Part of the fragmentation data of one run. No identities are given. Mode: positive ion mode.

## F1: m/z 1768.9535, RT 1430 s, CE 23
200.5290 (61), 201.2311 (55), 202.0657 (100), 240.0125 (69), 304.5287 (64), 356.8464 (62), 1632.1958 (70)

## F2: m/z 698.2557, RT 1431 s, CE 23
73.9790 (40), 78.9684 (42), 181.9454 (38), 213.8577 (39), 221.0840 (39), 239.0949 (83), 272.8293 (48), 295.1031 (100), 330.0433 (44), 369.1225 (48), 378.0249 (58), 426.5223 (44)

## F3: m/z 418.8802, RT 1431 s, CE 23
119.9905 (100), 123.9372 (74), 149.0327 (79), 266.9108 (89), 374.0424 (82)

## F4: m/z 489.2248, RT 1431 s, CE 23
81.1024 (8), 162.1100 (8), 226.9554 (7), 489.2248 (100)

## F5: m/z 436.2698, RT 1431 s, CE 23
52.6617 (86), 61.8355 (81), 91.0618 (88), 94.0077 (89), 278.6813 (100)

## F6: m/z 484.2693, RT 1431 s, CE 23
60.0311 (41), 113.1468 (41), 251.7743 (46), 388.2568 (47), 484.2745 (100)

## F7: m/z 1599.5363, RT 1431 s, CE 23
157.5437 (100), 244.4298 (97), 284.5143 (83), 293.1174 (82), 438.4220 (98), 533.1849 (82), 585.6084 (79), 793.5152 (99), 954.8443 (98), 1338.1342 (95)

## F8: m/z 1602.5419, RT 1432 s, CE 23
164.0135 (51), 164.5435 (54), 170.8077 (54), 190.5415 (60), 202.0890 (100), 225.2379 (63), 254.0232 (58), 262.0778 (62), 280.5943 (64), 303.2303 (49), 555.0328 (58), 558.4188 (61), 727.2951 (54), 1046.2714 (56)

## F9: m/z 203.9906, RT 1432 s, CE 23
75.1036 (16), 153.9162 (15), 203.9903 (100)

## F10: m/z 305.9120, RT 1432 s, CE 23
119.1197 (85), 140.1061 (89), 200.9505 (97), 266.8196 (100), 271.1698 (99)

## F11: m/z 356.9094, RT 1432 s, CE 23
95.0782 (100), 150.8569 (100), 201.1474 (92), 211.9215 (94)

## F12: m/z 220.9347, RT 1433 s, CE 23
85.9068 (17), 90.9766 (100), 100.8713 (15), 174.0484 (16), 179.9326 (16), 192.0769 (14), 202.0657 (23), 202.0890 (27), 209.1225 (16)

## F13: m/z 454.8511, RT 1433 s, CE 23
175.0118 (100), 228.7975 (81), 302.3684 (87), 386.9721 (83), 426.2036 (89)

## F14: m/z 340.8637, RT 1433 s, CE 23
53.0161 (70), 63.9247 (63), 88.9265 (75), 173.0958 (100), 209.1167 (70), 211.2055 (64), 296.7868 (88)

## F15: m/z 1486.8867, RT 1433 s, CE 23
167.2028 (49), 202.0889 (100), 203.7701 (61), 209.1761 (49), 275.0701 (57), 326.2900 (56), 527.0773 (68), 547.9819 (53), 560.5694 (52), 628.0811 (53), 708.0490 (60), 1002.7166 (51), 1060.6597 (63), 1109.3069 (53), 1441.1450 (66)

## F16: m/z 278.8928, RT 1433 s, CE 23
75.0286 (98), 81.0492 (91), 219.8454 (100)

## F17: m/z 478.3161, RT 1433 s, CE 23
66.8009 (78), 68.2388 (92), 80.1806 (76), 87.4390 (84), 100.0248 (77), 182.5843 (100), 320.2021 (79), 420.8385 (83)

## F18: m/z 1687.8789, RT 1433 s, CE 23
202.0657 (100), 244.3749 (63), 257.9310 (54), 328.3810 (59), 343.2419 (56), 402.1538 (61), 413.5932 (56), 521.9122 (61), 574.7315 (69), 1147.2111 (72)

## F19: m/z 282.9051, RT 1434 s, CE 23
51.4502 (99), 84.6385 (100), 88.5318 (92), 99.5286 (99), 108.3339 (84), 119.5078 (80), 124.7427 (78), 192.6687 (91), 192.7323 (84)

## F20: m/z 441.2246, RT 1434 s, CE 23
52.9098 (4), 61.0159 (4), 68.0696 (4), 107.0777 (3), 114.0422 (4), 187.9494 (4), 206.1927 (4), 225.9187 (4), 239.8320 (4), 330.7361 (4), 441.2245 (100)

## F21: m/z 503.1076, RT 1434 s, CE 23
57.8956 (28), 107.9176 (25), 167.0555 (33), 174.2205 (26), 200.8325 (27), 257.8101 (29), 281.0509 (41), 299.0616 (100), 299.2982 (29), 312.3038 (30), 415.0363 (79)

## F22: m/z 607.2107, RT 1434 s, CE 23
83.9051 (77), 84.0715 (78), 171.0047 (71), 267.1464 (86), 310.0548 (81), 347.8130 (100), 416.8592 (91), 550.7242 (80), 566.6897 (72)

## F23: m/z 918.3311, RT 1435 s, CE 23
272.0139 (92), 635.8464 (91), 669.6011 (93), 770.3319 (100)

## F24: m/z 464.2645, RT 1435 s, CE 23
50.4600 (89), 50.7695 (100), 77.5346 (91), 147.6312 (80), 148.0374 (90), 387.9137 (93), 437.1182 (94)

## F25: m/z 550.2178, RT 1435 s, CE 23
66.9161 (87), 265.3269 (100), 306.3163 (91), 453.2838 (96)

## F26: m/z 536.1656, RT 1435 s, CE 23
69.9921 (35), 185.8972 (33), 211.0633 (29), 281.0504 (65), 299.0615 (100), 415.0355 (39), 436.7740 (36), 503.1088 (41), 524.9322 (33)

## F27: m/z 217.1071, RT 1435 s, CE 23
145.0196 (24), 182.0677 (22), 217.1068 (100)

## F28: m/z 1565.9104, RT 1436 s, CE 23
154.5343 (97), 186.1169 (100), 186.1278 (100), 239.6669 (99), 319.0208 (100), 414.4977 (91), 864.9282 (99)

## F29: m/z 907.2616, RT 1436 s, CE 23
225.2545 (85), 292.0825 (92), 355.0701 (87), 438.6638 (91), 456.7090 (91), 559.1444 (87), 570.2962 (93), 628.6755 (92), 766.1268 (100), 795.7103 (96)

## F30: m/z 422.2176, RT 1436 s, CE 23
59.0265 (61), 94.9537 (59), 202.0658 (100), 243.2973 (61), 296.0892 (62)

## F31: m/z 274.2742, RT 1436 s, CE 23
50.8685 (9), 59.8564 (9), 61.2861 (9), 138.8463 (9), 145.2807 (8), 274.2741 (100)

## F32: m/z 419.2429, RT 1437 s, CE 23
53.3858 (81), 55.2603 (76), 56.4908 (84), 57.3863 (85), 57.8052 (71), 67.6706 (80), 74.8215 (72), 154.2353 (68), 156.4343 (66), 289.7211 (80), 340.1194 (87), 350.8915 (100)

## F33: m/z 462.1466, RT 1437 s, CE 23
53.9604 (100), 107.9883 (81), 112.8993 (87), 396.3883 (80)

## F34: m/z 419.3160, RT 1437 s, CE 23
59.0251 (99), 60.2268 (96), 61.7463 (88), 71.4195 (85), 73.8609 (100), 92.8569 (82), 95.9827 (80), 101.1911 (91), 129.7623 (94), 156.5644 (82), 279.6795 (85)

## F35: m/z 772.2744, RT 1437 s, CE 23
166.8454 (58), 185.1639 (67), 202.0887 (100), 299.7233 (55), 303.7317 (60), 498.6615 (58)

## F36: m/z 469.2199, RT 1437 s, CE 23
73.9039 (28), 79.9660 (28), 80.9253 (32), 469.2193 (100)

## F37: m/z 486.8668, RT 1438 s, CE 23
53.5803 (100), 54.2794 (84), 73.1969 (82), 82.4239 (86), 83.8068 (86), 124.5258 (79), 190.6233 (100), 221.6611 (83)

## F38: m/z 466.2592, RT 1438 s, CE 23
81.0304 (93), 86.9004 (100), 137.1662 (86), 182.9590 (80), 228.9368 (100), 252.9975 (91), 327.0493 (92), 350.2115 (89), 371.4193 (95)

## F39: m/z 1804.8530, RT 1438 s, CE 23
178.3960 (47), 194.7250 (49), 202.0889 (100), 240.1284 (49), 260.5271 (48), 334.9109 (53), 679.0375 (60), 991.2594 (62), 1420.1135 (62), 1509.8977 (63)

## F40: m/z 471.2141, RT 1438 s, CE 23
59.9647 (27), 69.0044 (34), 119.1190 (28), 159.0979 (37), 321.9155 (32), 471.2146 (100)

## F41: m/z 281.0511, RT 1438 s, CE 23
66.9279 (42), 72.8771 (43), 158.9291 (57), 249.1244 (59), 262.2910 (43), 281.0513 (100)

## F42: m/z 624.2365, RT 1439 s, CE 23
88.9781 (95), 90.0290 (81), 103.8615 (81), 132.0487 (94), 380.4478 (100)

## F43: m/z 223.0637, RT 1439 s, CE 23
66.9523 (11), 72.0720 (14), 127.1441 (12), 223.0639 (100)

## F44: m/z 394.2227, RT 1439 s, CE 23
74.1527 (92), 91.8816 (92), 96.6879 (90), 102.5201 (94), 102.6516 (98), 104.9776 (100), 120.8076 (79)

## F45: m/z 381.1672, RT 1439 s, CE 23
140.8708 (7), 192.2424 (8), 355.8268 (8), 381.1671 (100)

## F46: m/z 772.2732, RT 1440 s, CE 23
95.9326 (79), 107.9669 (94), 224.9999 (78), 256.2096 (79), 359.3274 (93), 547.3929 (100)

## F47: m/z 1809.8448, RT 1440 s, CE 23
497.8634 (98), 513.4337 (97), 649.5284 (97), 740.9554 (100), 790.3115 (92), 1201.5476 (94)

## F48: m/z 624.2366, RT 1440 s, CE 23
70.9893 (95), 86.1136 (81), 132.1166 (83), 245.1013 (98), 301.9878 (80), 525.9142 (100)

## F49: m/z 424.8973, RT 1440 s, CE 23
167.9819 (58), 202.0657 (100), 353.0765 (70), 373.3214 (61)

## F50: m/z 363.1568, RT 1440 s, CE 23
51.9447 (21), 58.0089 (23), 163.9532 (25), 210.8777 (25), 233.0550 (66), 236.1617 (25), 356.7666 (27), 363.1559 (100)

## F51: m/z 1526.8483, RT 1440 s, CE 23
158.9569 (86), 167.7587 (75), 216.7638 (88), 279.0913 (92), 407.8652 (80), 550.5469 (92), 827.5528 (100)

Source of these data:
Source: Homo sapiens
Acquired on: Thermo Orbitrap Exploris 240
Study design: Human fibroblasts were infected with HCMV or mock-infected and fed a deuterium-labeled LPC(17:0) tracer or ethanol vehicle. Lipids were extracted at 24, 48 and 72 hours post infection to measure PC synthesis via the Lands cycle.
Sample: strain: HFF-hTERT fibroblasts; time: 48 hours post infection; treatment: HCMV infection (TB40/E-GFP); material: cultured fibroblast cells
Project: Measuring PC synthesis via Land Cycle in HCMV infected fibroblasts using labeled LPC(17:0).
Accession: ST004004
